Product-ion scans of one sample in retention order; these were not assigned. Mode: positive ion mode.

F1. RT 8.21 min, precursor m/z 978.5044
(205.092 0.10), (215.154 0.07), (254.143 0.08), (309.183 0.09), (312.273 0.09), (313.267 0.08), (315.356 0.09), (347.221 0.07), (364.225 0.13), (404.234 0.07), (425.244 0.10), (440.371 0.08), (469.317 0.08), (481.321 0.08), (485.273 0.13), (486.273 0.10), (489.294 0.08), (528.279 0.08), (541.356 0.15), (542.348 0.10), (561.332 0.08), (631.624 0.10), (633.634 0.09), (721.442 0.08), (723.507 0.08), (725.343 0.10), (821.089 0.07), (978.505 1.00)

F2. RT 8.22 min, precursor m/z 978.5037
(264.266 0.11), (266.281 0.09), (276.175 0.10), (301.167 0.08), (309.214 0.09), (313.365 0.07), (322.181 0.08), (365.241 0.08), (369.242 0.08), (372.297 0.09), (382.236 0.08), (424.243 0.08), (425.255 0.12), (429.223 0.11), (481.322 0.09), (482.347 0.10), (484.269 0.11), (487.304 0.13), (540.562 0.08), (570.229 0.09), (610.218 0.08), (632.632 0.15), (632.711 0.07), (663.443 0.09), (794.659 0.07), (918.496 0.08), (945.579 0.08), (978.501 1.00)

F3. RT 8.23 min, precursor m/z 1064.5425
(130.088 0.09), (184.069 0.06), (204.081 0.09), (339.275 0.06), (368.138 0.08), (390.232 0.07), (447.383 0.06), (501.246 0.10), (502.489 0.08), (507.341 0.07), (515.264 0.08), (528.286 0.06), (529.261 0.08), (567.396 0.08), (571.307 0.06), (587.549 0.06), (607.346 0.06), (628.397 0.10), (663.458 0.06), (686.445 0.06), (688.405 0.06), (696.312 0.06), (758.569 0.06), (769.616 0.06), (808.567 0.10), (811.386 0.08), (1005.499 0.12), (1064.538 1.00)

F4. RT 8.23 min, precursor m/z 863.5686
(149.138 0.08), (164.083 0.06), (184.073 0.32), (266.141 0.07), (277.103 0.06), (283.024 0.06), (323.143 0.06), (341.300 0.08), (465.242 0.06), (487.335 0.06), (497.127 0.06), (502.494 0.09), (520.457 0.06), (520.534 0.10), (531.326 0.06), (573.345 0.06), (601.510 0.14), (602.468 0.08), (602.521 0.25), (603.537 1.00), (604.537 0.24), (605.544 0.35), (614.884 0.06), (678.536 0.06), (811.100 0.06), (817.641 0.07), (844.597 0.07), (845.608 0.06)

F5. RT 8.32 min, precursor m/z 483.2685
(86.104 0.08), (107.088 0.11), (109.068 0.07), (121.064 0.08), (123.080 0.07), (133.068 0.06), (135.115 0.07), (137.092 0.08), (139.075 0.09), (151.145 0.15), (156.055 0.08), (171.112 0.07), (185.077 0.06), (190.117 0.09), (208.105 0.06), (217.129 0.06), (225.060 0.07), (234.112 0.06), (243.104 0.07), (243.217 0.07), (247.127 0.06), (251.172 0.10), (277.149 0.06), (314.195 0.21), (332.164 0.07), (375.181 0.06), (379.204 0.06), (483.269 1.00)

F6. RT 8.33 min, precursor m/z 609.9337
(115.072 0.17), (117.087 0.30), (137.058 0.19), (138.057 0.29), (167.129 0.19), (175.133 1.00), (184.074 0.20), (185.989 0.16), (204.093 0.22), (215.164 0.25), (233.174 0.34), (240.096 0.15), (244.166 0.17), (251.128 0.16), (251.190 0.19), (264.266 0.20), (295.148 0.16), (313.195 0.24), (336.186 0.16), (381.224 0.16), (389.239 0.20), (395.140 0.18), (436.238 0.17), (447.288 0.61), (505.328 0.38), (520.510 0.18), (563.382 0.36), (608.389 0.18)

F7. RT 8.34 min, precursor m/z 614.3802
(126.057 0.12), (126.075 0.06), (138.057 0.44), (144.065 0.08), (155.015 0.06), (161.133 0.06), (168.067 0.19), (169.067 0.06), (186.077 0.23), (204.087 0.67), (205.085 0.09), (233.173 0.06), (252.260 0.07), (255.911 0.07), (264.267 0.47), (265.271 0.06), (282.280 0.09), (293.131 0.10), (311.147 0.12), (366.136 0.31), (372.298 0.07), (502.502 0.14), (503.516 0.11), (504.522 0.06), (520.506 0.70), (521.518 0.17), (593.352 0.06), (612.404 1.00)

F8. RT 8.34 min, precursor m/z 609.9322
(85.109 0.29), (99.083 0.28), (116.081 0.22), (117.095 0.98), (118.098 0.34), (138.114 0.32), (149.136 0.23), (157.123 0.96), (175.136 1.00), (177.113 0.23), (186.120 0.29), (193.084 0.33), (233.172 0.78), (234.186 0.38), (264.274 0.32), (265.128 0.23), (279.121 0.22), (281.095 0.26), (291.214 0.74), (313.199 0.69), (331.215 0.30), (371.259 0.33), (389.254 0.64), (447.288 0.33), (465.347 0.22), (505.333 0.52), (508.345 0.21), (563.385 0.23)

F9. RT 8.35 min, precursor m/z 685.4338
(184.073 0.30), (353.264 1.00), (354.266 0.25), (355.261 0.05), (685.431 0.41)

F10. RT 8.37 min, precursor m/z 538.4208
(86.100 0.15), (104.110 1.00), (104.143 0.04), (105.115 0.05), (125.002 0.23), (184.075 0.76), (239.103 0.05), (254.280 0.06), (256.265 0.09), (266.284 0.07), (284.293 0.13), (307.165 0.04), (316.235 0.05), (522.522 0.24), (523.525 0.10), (536.411 0.04), (538.418 0.52)

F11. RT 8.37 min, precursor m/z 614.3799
(96.050 0.05), (98.064 0.10), (138.056 0.46), (168.068 0.26), (169.075 0.08), (186.076 0.18), (187.076 0.05), (197.080 0.04), (204.085 0.30), (215.161 0.05), (252.269 0.06), (264.268 0.58), (265.273 0.12), (273.161 0.05), (282.276 0.06), (327.981 0.04), (366.141 0.14), (490.512 0.06), (502.496 0.17), (503.497 0.05), (520.504 0.42), (521.509 0.19), (600.596 0.06), (612.407 1.00)

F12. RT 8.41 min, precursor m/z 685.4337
(99.013 0.02), (138.061 0.04), (168.066 0.02), (184.074 0.29), (253.122 0.02), (255.118 0.02), (264.271 0.02), (269.141 0.02), (294.111 0.02), (297.133 0.02), (307.208 0.02), (313.213 0.02), (339.216 0.02), (341.202 0.02), (368.147 0.02), (378.203 0.02), (381.279 0.02), (419.285 0.02), (482.428 0.02), (496.283 0.02), (497.262 0.02), (498.279 0.03), (531.316 0.02), (552.323 0.02), (553.341 0.03), (608.392 0.03), (609.404 0.03), (685.433 1.00)

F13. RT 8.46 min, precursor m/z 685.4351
(111.124 0.07), (138.058 0.05), (157.097 0.04), (184.074 0.72), (229.148 0.04), (253.148 0.04), (265.275 0.04), (287.228 0.04), (325.276 0.04), (341.305 0.05), (342.236 0.05), (353.165 0.04), (367.236 0.07), (380.217 0.04), (390.278 0.04), (396.289 0.04), (407.122 0.04), (457.262 0.05), (461.195 0.04), (497.263 0.04), (512.224 0.04), (552.324 0.06), (584.633 0.04), (609.390 0.05), (610.408 0.06), (665.453 0.07), (682.427 0.06), (685.433 1.00)

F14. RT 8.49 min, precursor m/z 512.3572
(84.051 0.07), (109.033 0.07), (123.079 0.07), (144.068 0.12), (151.118 0.07), (165.084 0.06), (168.069 0.07), (177.133 0.08), (182.082 0.22), (183.099 0.06), (200.128 0.41), (201.113 0.09), (210.080 0.08), (228.080 0.07), (238.144 1.00), (266.137 0.16), (284.151 0.26), (295.217 0.06), (299.167 0.07), (319.309 0.06), (326.154 0.09), (338.269 0.07), (339.281 0.07), (354.227 0.06), (382.224 0.09), (396.276 0.21), (449.344 0.08), (453.346 0.06)

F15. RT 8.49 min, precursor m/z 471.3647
(96.093 0.09), (111.069 0.05), (120.012 0.06), (121.068 0.09), (123.065 0.05), (125.005 0.07), (136.060 0.10), (147.081 0.05), (164.982 0.06), (165.053 0.07), (165.088 1.00), (179.106 0.08), (179.136 0.09), (181.124 0.24), (182.122 0.16), (201.161 0.05), (206.115 0.06), (209.072 0.05), (223.166 0.11), (240.166 0.08), (281.134 0.06), (299.121 0.06), (321.279 0.05), (325.229 0.08), (343.246 0.10), (392.071 0.08), (456.200 0.06), (469.307 0.12)

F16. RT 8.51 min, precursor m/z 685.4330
(111.010 0.01), (115.081 0.02), (137.057 0.02), (181.076 0.01), (184.074 0.14), (204.088 0.01), (233.115 0.02), (278.133 0.01), (279.150 0.01), (281.135 0.01), (305.150 0.01), (326.206 0.01), (348.198 0.01), (360.273 0.01), (369.229 0.02), (383.166 0.01), (392.773 0.02), (495.268 0.02), (544.747 0.01), (552.326 0.03), (553.346 0.03), (608.396 0.01), (609.392 0.02), (624.367 0.01), (627.220 0.01), (653.719 0.01), (665.455 0.01), (685.434 1.00)

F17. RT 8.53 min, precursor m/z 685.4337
(113.065 0.02), (118.086 0.02), (184.074 0.17), (227.134 0.02), (240.152 0.02), (253.131 0.02), (266.136 0.02), (281.112 0.02), (321.207 0.02), (322.252 0.02), (329.149 0.02), (399.263 0.02), (407.293 0.02), (430.238 0.02), (440.190 0.02), (490.330 0.02), (496.259 0.03), (498.275 0.02), (551.333 0.03), (552.339 0.04), (553.330 0.04), (554.325 0.02), (558.542 0.02), (608.386 0.03), (609.390 0.05), (664.453 0.02), (665.456 0.03), (685.434 1.00)

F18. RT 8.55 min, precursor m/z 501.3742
(95.093 0.04), (100.115 0.06), (120.082 0.04), (123.046 0.05), (150.125 0.04), (164.117 0.05), (165.089 1.00), (165.133 0.05), (166.090 0.08), (167.103 0.08), (175.082 0.06), (179.066 0.08), (181.120 0.48), (182.126 0.07), (190.136 0.05), (190.197 0.05), (193.121 0.04), (197.084 0.06), (203.095 0.04), (221.080 0.04), (223.091 0.04), (239.086 0.07), (253.179 0.15), (255.235 0.05), (325.232 0.26), (349.037 0.04), (361.272 0.06), (499.302 0.69)

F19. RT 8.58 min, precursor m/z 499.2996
(83.083 0.02), (109.104 0.02), (137.131 0.02), (163.112 0.02), (165.087 0.08), (166.090 0.02), (181.123 0.16), (182.127 0.04), (197.081 0.07), (208.133 0.06), (211.106 0.02), (226.142 0.02), (234.115 0.02), (236.128 0.21), (236.162 0.02), (237.104 0.03), (252.115 0.02), (253.175 0.02), (254.151 0.02), (263.229 0.02), (277.149 0.03), (325.222 0.03), (342.297 0.02), (351.214 0.02), (359.251 0.02), (361.274 0.02), (497.241 0.02), (499.302 1.00)

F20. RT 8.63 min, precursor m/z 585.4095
(104.112 0.31), (143.072 0.07), (175.111 0.07), (176.141 0.17), (181.031 0.21), (181.118 0.09), (184.071 0.14), (207.139 0.37), (216.139 0.09), (231.132 0.13), (234.147 0.84), (235.158 0.09), (240.100 0.28), (247.053 0.06), (262.144 0.40), (263.122 0.07), (278.144 0.11), (280.154 1.00), (281.157 0.24), (298.165 0.18), (330.231 0.06), (336.227 0.12), (338.214 0.08), (354.225 0.07), (355.250 0.07), (526.859 0.07), (530.433 0.08), (582.300 0.07)

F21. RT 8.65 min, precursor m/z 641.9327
(117.095 0.19), (157.102 0.15), (159.140 0.13), (175.135 0.39), (177.111 0.10), (186.120 0.17), (206.139 0.11), (233.173 0.21), (244.164 0.24), (302.203 0.11), (313.196 0.10), (314.198 0.12), (331.214 0.14), (335.222 0.09), (389.249 0.40), (390.246 0.13), (447.292 0.37), (448.290 0.10), (505.328 0.33), (506.329 0.11), (561.368 0.18), (563.371 0.33), (564.377 0.18), (583.394 0.13), (621.398 0.19), (630.954 0.17), (638.955 0.12), (641.935 1.00)

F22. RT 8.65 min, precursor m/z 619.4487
(101.063 0.21), (104.109 1.00), (108.091 0.37), (115.101 0.29), (117.097 0.33), (137.107 0.33), (158.129 0.23), (175.133 0.97), (178.165 0.27), (233.167 0.38), (234.139 0.30), (264.263 0.23), (309.135 0.27), (310.161 0.21), (349.192 0.24), (349.230 0.27), (353.954 0.33), (366.142 0.30), (367.261 0.27), (368.325 0.31), (407.288 0.24), (479.299 0.20), (483.272 0.20), (483.341 0.23), (552.239 0.20), (557.390 0.49), (558.406 0.35), (616.350 0.25)

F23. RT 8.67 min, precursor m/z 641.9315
(117.095 0.15), (158.124 0.14), (175.132 0.29), (177.088 0.13), (185.087 0.10), (186.128 0.11), (193.140 0.09), (233.178 0.24), (236.163 0.09), (251.181 0.09), (312.225 0.09), (313.197 0.14), (323.154 0.08), (389.247 0.41), (394.310 0.10), (447.289 0.38), (448.288 0.20), (503.314 0.08), (504.341 0.10), (505.341 0.24), (506.322 0.11), (563.372 0.26), (583.426 0.10), (607.331 0.10), (621.431 0.12), (638.950 0.22), (639.385 0.13), (641.931 1.00)

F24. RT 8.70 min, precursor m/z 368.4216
(124.121 0.04), (125.001 0.05), (144.178 0.11), (149.131 0.05), (156.175 0.21), (157.175 0.08), (184.077 0.04), (216.974 0.05), (254.282 0.29), (256.300 0.44), (257.301 0.22), (267.989 0.06), (323.291 0.04), (324.323 0.10), (325.332 0.05), (368.422 1.00)

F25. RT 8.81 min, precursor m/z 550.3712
(104.110 0.11), (121.099 0.08), (133.083 0.07), (165.093 0.07), (188.105 0.07), (189.130 0.24), (190.122 0.17), (217.123 0.44), (235.136 0.30), (235.163 0.10), (258.145 0.52), (259.150 0.16), (276.158 1.00), (276.205 0.08), (277.162 0.34), (278.176 0.08), (318.170 0.08), (322.160 0.32), (323.169 0.19), (333.284 0.07), (336.172 0.22), (364.179 0.07), (378.226 0.26), (379.236 0.14), (392.240 0.08), (434.283 0.17), (435.289 0.12), (550.368 0.43)

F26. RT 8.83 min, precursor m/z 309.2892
(97.044 0.07), (111.061 0.15), (153.103 0.05), (225.194 0.05), (239.206 0.07), (265.124 0.05), (279.246 0.06), (293.255 0.06), (309.289 1.00)

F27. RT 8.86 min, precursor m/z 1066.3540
(184.073 0.47), (185.072 0.07), (217.112 0.09), (422.288 0.08), (499.239 0.05), (595.496 0.05), (641.280 0.05), (669.518 0.06), (703.573 1.00), (704.577 0.47), (704.698 0.04), (704.746 0.05), (704.773 0.06), (705.617 0.06), (719.508 0.05), (725.552 0.43), (726.551 0.23), (726.609 0.12), (761.457 0.05), (797.405 0.05), (806.560 0.04), (808.591 0.07)

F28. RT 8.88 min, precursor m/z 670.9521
(117.094 1.00), (157.121 0.90), (175.133 0.90), (176.139 0.31), (186.120 0.30), (204.086 0.48), (215.142 0.36), (233.176 0.67), (251.184 0.32), (270.110 0.31), (273.187 0.35), (302.707 0.30), (364.269 0.35), (366.134 0.41), (371.239 0.56), (389.243 0.58), (390.258 0.34), (447.288 0.53), (505.329 0.76), (506.337 0.33), (563.377 0.61), (564.374 0.31), (610.413 0.47), (612.622 0.52), (619.408 0.41), (621.415 0.44), (631.618 0.33), (670.950 0.89)

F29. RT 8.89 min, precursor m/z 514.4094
(107.052 0.14), (134.071 0.05), (135.119 0.08), (149.061 0.36), (156.137 0.07), (164.117 0.06), (165.051 0.06), (174.075 0.20), (177.106 0.05), (183.102 0.08), (205.128 0.34), (219.175 0.27), (220.180 0.07), (222.087 0.05), (230.139 0.19), (231.140 0.14), (248.127 0.09), (268.101 0.06), (286.195 0.12), (287.205 0.14), (298.105 0.06), (342.264 1.00), (343.262 0.24), (398.344 0.21), (399.325 0.13), (404.220 0.06), (405.230 0.12), (514.406 0.18)

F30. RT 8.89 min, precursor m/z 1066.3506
(184.073 0.22), (408.301 0.07), (448.329 0.07), (645.414 0.05), (703.567 1.00), (704.574 0.27), (705.583 0.11), (716.773 0.05), (725.557 0.46), (726.556 0.29), (727.562 0.07), (746.596 0.06), (785.023 0.07), (794.601 0.09), (796.625 0.07), (801.497 0.07), (821.738 0.07), (828.568 0.06), (852.701 0.05), (895.543 0.04)

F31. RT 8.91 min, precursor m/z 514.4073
(107.054 0.28), (109.107 0.11), (116.077 0.12), (141.095 0.14), (150.062 0.10), (153.067 0.12), (174.078 0.28), (175.077 0.17), (177.091 0.16), (205.121 0.11), (211.108 0.18), (230.136 0.39), (231.137 0.11), (248.123 0.14), (258.163 0.10), (264.155 0.13), (265.281 0.11), (281.136 0.10), (286.200 0.23), (297.115 0.10), (342.263 1.00), (343.268 0.18), (398.323 0.43), (398.394 0.10), (399.329 0.15), (402.281 0.17), (512.457 0.10), (514.400 0.25)

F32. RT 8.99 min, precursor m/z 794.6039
(184.074 1.00), (185.076 0.05), (606.549 0.05), (735.529 0.09), (736.529 0.04), (794.605 0.17)

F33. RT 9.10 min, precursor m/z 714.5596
(184.073 1.00), (185.079 0.07), (282.281 0.04), (339.286 0.12), (575.535 0.07), (576.511 0.04), (577.515 0.27), (666.481 0.12), (703.576 0.11), (704.570 0.05)

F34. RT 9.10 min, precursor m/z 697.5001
(115.078 0.05), (150.136 0.05), (157.133 0.08), (184.074 1.00), (233.172 0.10), (234.172 0.05), (273.205 0.06), (337.273 0.67), (338.278 0.12), (339.289 0.15), (364.257 0.17), (368.271 0.07), (389.252 0.12), (390.276 0.05), (445.285 0.04), (559.513 0.16), (561.521 0.06), (563.384 0.04), (621.440 0.05), (695.480 0.05)

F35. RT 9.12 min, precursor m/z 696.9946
(117.090 0.09), (159.139 0.11), (175.135 0.16), (184.076 0.20), (192.170 0.08), (204.154 0.09), (233.171 0.21), (291.218 0.13), (311.218 0.08), (331.202 0.11), (331.226 0.13), (332.249 0.07), (337.274 1.00), (339.280 0.08), (364.256 0.32), (367.270 0.09), (389.250 0.16), (407.305 0.12), (447.288 0.11), (460.281 0.10), (505.336 0.18), (541.396 0.11), (552.515 0.08), (553.510 0.09), (563.372 0.15), (621.442 0.21), (693.411 0.09), (694.484 0.08)

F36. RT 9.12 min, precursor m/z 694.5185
(99.084 0.12), (117.093 0.13), (157.099 0.06), (175.135 0.14), (184.074 1.00), (233.175 0.19), (282.276 0.07), (291.218 0.07), (299.730 0.08), (302.213 0.08), (349.252 0.08), (381.253 0.08), (407.310 0.11), (425.316 0.07), (435.280 0.08), (447.289 0.17), (465.363 0.07), (500.381 0.08), (503.313 0.07), (505.347 0.07), (522.381 0.06), (551.499 0.19), (552.529 0.08), (563.371 0.08), (621.410 0.06), (621.488 0.06), (691.502 0.10), (692.561 0.29)

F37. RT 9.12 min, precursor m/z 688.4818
(115.092 0.09), (117.094 0.15), (121.102 0.07), (157.120 0.10), (166.129 0.07), (175.132 0.15), (184.075 1.00), (195.148 0.10), (215.141 0.08), (215.163 0.11), (233.176 0.17), (251.189 0.10), (327.147 0.14), (367.258 0.09), (372.237 0.07), (389.245 0.08), (407.292 0.08), (447.293 0.17), (448.311 0.07), (451.228 0.08), (505.326 0.11), (547.472 0.09), (549.498 0.13), (551.507 0.11), (561.378 0.08), (621.419 0.10), (685.427 0.29), (686.461 0.14)

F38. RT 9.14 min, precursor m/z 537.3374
(84.048 0.08), (123.083 0.13), (139.078 0.07), (171.031 0.06), (178.064 0.06), (179.116 0.06), (181.120 0.06), (184.073 0.06), (191.119 0.10), (208.132 0.14), (211.061 0.07), (213.075 0.17), (218.113 0.07), (219.103 0.05), (222.108 0.06), (225.043 0.06), (235.164 0.07), (236.125 0.31), (254.136 0.46), (266.161 0.05), (278.143 0.08), (296.153 0.13), (366.266 0.07), (384.270 0.06), (425.217 0.20), (437.245 0.06), (535.335 0.13), (537.339 1.00)

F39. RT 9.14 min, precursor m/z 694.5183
(117.094 0.24), (157.104 0.05), (175.131 0.07), (184.073 1.00), (204.153 0.07), (215.162 0.04), (233.171 0.07), (233.190 0.11), (262.192 0.10), (291.219 0.19), (291.720 0.04), (293.222 0.04), (349.259 0.06), (371.234 0.08), (389.241 0.10), (407.312 0.06), (421.222 0.04), (429.277 0.04), (447.290 0.10), (466.333 0.06), (483.361 0.04), (505.329 0.06), (550.511 0.04), (551.510 0.05), (563.359 0.09), (601.382 0.04), (691.556 0.06), (692.553 0.22)

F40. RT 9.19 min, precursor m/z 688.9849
(101.099 0.07), (115.085 0.11), (117.095 0.07), (137.104 0.07), (168.062 0.06), (175.135 0.11), (184.072 1.00), (185.074 0.09), (186.123 0.08), (215.164 0.09), (233.175 0.31), (247.221 0.07), (251.187 0.17), (255.162 0.07), (291.218 0.10), (313.193 0.06), (327.148 0.09), (447.290 0.15), (459.241 0.07), (523.374 0.08), (548.503 0.09), (549.485 0.10), (551.498 0.10), (563.384 0.12), (616.454 0.06), (621.410 0.09), (634.659 0.07), (680.471 0.07)

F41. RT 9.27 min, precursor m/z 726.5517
(121.103 0.05), (146.984 0.08), (164.010 0.04), (184.073 0.26), (185.077 0.04), (337.272 0.22), (339.288 0.29), (340.285 0.05), (390.272 0.08), (542.487 1.00), (543.491 0.42), (544.491 0.10), (585.520 0.11), (586.534 0.04), (666.481 0.89), (667.486 0.34), (668.484 0.11), (723.423 0.06), (724.521 0.05), (726.557 0.23)

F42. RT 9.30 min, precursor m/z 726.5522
(86.099 0.05), (146.983 0.19), (164.010 0.05), (184.074 0.39), (337.273 0.23), (338.272 0.04), (339.287 0.46), (340.287 0.12), (390.272 0.09), (542.487 1.00), (543.491 0.43), (544.498 0.07), (585.518 0.10), (586.522 0.07), (666.482 0.87), (667.485 0.35), (668.490 0.07), (681.473 0.05), (726.558 0.20)

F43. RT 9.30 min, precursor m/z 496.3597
(87.046 0.06), (109.111 0.05), (135.118 0.18), (135.145 0.04), (149.131 0.14), (163.147 0.12), (165.173 0.06), (176.153 0.05), (177.165 1.00), (178.169 0.26), (184.070 0.12), (189.163 0.62), (190.168 0.21), (217.190 0.06), (259.242 0.78), (260.244 0.10), (260.284 0.05), (265.256 0.04), (295.147 0.06), (297.156 0.05), (331.260 0.16), (349.197 0.05), (366.263 0.04), (379.121 0.05), (381.198 0.05), (456.105 0.05)

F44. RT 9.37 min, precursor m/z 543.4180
(93.075 0.05), (106.068 0.07), (110.063 0.10), (128.079 0.06), (137.058 0.11), (139.041 0.10), (153.090 0.05), (156.068 0.27), (165.057 0.10), (166.061 0.06), (166.085 0.05), (174.085 0.07), (183.064 0.28), (185.026 0.05), (194.111 0.05), (195.115 0.06), (198.078 0.05), (218.153 0.05), (258.134 0.34), (324.252 0.08), (370.261 0.12), (371.257 0.11), (397.375 0.05), (435.347 0.05), (437.206 0.05), (482.389 0.12), (501.331 0.05), (543.417 1.00)

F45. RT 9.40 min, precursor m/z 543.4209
(91.063 0.06), (95.089 0.17), (107.089 0.07), (121.067 0.15), (139.077 0.46), (140.083 0.11), (156.067 0.10), (163.102 0.08), (165.054 0.08), (165.136 0.06), (167.070 0.32), (168.083 0.07), (183.066 0.34), (185.081 1.00), (201.073 0.07), (203.092 0.08), (212.126 0.09), (258.135 0.24), (259.133 0.07), (260.136 0.07), (264.117 0.11), (264.272 0.06), (295.184 0.07), (370.256 0.22), (434.248 0.13), (482.376 0.15), (483.387 0.06), (543.420 0.46)

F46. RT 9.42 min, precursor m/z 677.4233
(184.073 0.18), (205.083 0.04), (229.114 0.05), (229.282 0.07), (247.137 0.06), (264.159 0.05), (265.149 0.05), (267.271 0.04), (293.139 0.11), (293.175 0.05), (311.148 0.10), (311.250 0.06), (312.251 0.04), (315.277 0.05), (333.135 0.09), (377.237 0.07), (403.261 0.04), (433.207 0.06), (551.331 0.04), (557.362 0.04), (558.373 0.06), (565.299 0.06), (607.389 0.06), (617.404 0.26), (618.402 0.10), (663.448 0.06), (675.526 0.04), (677.426 1.00)

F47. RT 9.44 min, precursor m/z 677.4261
(81.073 0.07), (153.128 0.06), (184.076 0.14), (209.121 0.05), (215.141 0.06), (218.072 0.05), (219.134 0.07), (237.192 0.06), (247.129 0.08), (257.119 0.05), (259.144 0.07), (266.281 0.08), (267.147 0.05), (269.060 0.05), (293.134 0.12), (303.302 0.06), (311.149 0.09), (313.160 0.08), (313.264 0.11), (330.202 0.05), (438.288 0.06), (495.263 0.05), (538.551 0.06), (550.328 0.06), (565.297 0.08), (607.400 0.05), (617.403 0.36), (677.422 1.00)

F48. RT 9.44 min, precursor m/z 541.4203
(78.045 0.06), (107.052 0.15), (109.069 0.07), (137.058 0.07), (149.136 0.08), (163.111 0.11), (165.129 0.14), (168.105 0.06), (175.075 0.06), (183.068 0.32), (184.070 0.10), (189.045 0.06), (190.124 0.33), (192.139 0.35), (193.081 0.08), (218.120 0.15), (220.094 0.20), (222.097 0.07), (236.128 0.47), (238.111 0.08), (246.115 0.09), (253.143 0.06), (254.137 0.19), (264.124 1.00), (265.129 0.07), (282.131 0.24), (376.165 0.06), (432.238 0.07)

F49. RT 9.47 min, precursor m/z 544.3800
(99.047 0.10), (137.063 0.28), (149.057 0.07), (150.093 0.10), (163.110 0.09), (165.056 0.47), (165.125 0.07), (183.064 1.00), (183.103 0.08), (190.124 0.20), (192.072 0.07), (192.133 0.10), (193.141 0.09), (194.095 0.07), (201.077 0.08), (219.118 0.06), (237.138 0.08), (255.084 0.13), (264.120 0.50), (265.131 0.12), (270.104 0.07), (295.139 0.11), (311.194 0.09), (376.388 0.25), (434.251 0.28), (490.324 0.09), (501.328 0.07), (541.410 0.15)

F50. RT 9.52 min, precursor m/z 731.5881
(184.074 1.00), (185.077 0.06), (306.169 0.05), (337.273 0.05), (339.287 0.22), (340.290 0.08), (589.551 0.05)

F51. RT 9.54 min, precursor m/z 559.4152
(123.043 0.05), (137.133 0.05), (153.088 0.04), (177.088 1.00), (178.091 0.05), (193.120 0.38), (199.095 0.16), (221.116 0.05), (237.141 0.05), (281.170 0.23), (309.203 0.16), (325.229 0.05), (337.238 0.10), (381.257 0.04), (413.283 0.05), (441.315 0.05), (448.268 0.07)

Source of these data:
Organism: Homo sapiens
Acquired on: maXis
Extract: ethyl acetate and methanol
Method: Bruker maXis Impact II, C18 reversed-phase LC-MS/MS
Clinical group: cystic fibrosis
Material: sputum
Dataset: Longitudinal CF Sputum Samples
